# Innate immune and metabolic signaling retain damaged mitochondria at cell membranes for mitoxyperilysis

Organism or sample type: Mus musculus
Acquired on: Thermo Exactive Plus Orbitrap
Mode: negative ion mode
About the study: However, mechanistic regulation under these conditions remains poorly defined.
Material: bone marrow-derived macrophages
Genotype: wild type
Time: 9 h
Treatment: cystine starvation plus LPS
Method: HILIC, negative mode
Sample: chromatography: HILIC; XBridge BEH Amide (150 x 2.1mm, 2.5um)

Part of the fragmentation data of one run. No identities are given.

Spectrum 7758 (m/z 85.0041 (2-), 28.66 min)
strong (>30%): 85.0041
medium (5-30%): 57.9929
weak (<5%): 51.6017 59.7037 65.9042 75.7517 89.8493

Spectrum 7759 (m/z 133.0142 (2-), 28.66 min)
strong (>30%): 71.0134 115.0037 133.0143
medium (5-30%): 72.9927 89.0244

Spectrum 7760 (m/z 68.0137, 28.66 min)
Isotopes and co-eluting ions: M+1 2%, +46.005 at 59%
strong (>30%): 50.0029 68.0137
weak (<5%): 65.9980

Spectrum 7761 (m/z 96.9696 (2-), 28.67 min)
strong (>30%): 78.9587
medium (5-30%): 96.9696

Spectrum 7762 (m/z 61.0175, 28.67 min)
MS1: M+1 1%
strong (>30%): 61.0175
medium (5-30%): 60.9880
weak (<5%): 60.9925

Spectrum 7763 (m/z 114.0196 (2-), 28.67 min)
strong (>30%): 96.0090
medium (5-30%): 52.0186 72.0086 72.9927 114.0196

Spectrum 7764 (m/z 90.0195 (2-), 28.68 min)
strong (>30%): 90.0195
medium (5-30%): 51.9010 56.7621 73.5683 76.2152

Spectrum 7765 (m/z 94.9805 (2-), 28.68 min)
strong (>30%): 76.9697 94.9805

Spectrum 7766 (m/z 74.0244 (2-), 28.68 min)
strong (>30%): 57.9929 74.0244
medium (5-30%): 58.0054
weak (<5%): 58.5777 60.0629 64.3939 78.2136 81.9729 87.8601 89.7288

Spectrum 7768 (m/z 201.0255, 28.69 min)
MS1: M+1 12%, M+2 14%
strong (>30%): 59.0133
medium (5-30%): 157.0357 201.0256

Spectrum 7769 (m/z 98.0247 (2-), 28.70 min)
strong (>30%): 98.0247
weak (<5%): 51.3285 51.7510 70.0294 77.7595 89.0760 93.6680 111.6299 115.0256 115.2243

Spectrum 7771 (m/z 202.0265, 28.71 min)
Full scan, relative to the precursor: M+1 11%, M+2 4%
strong (>30%): 59.0133
medium (5-30%): 60.0166 158.0363 202.0268
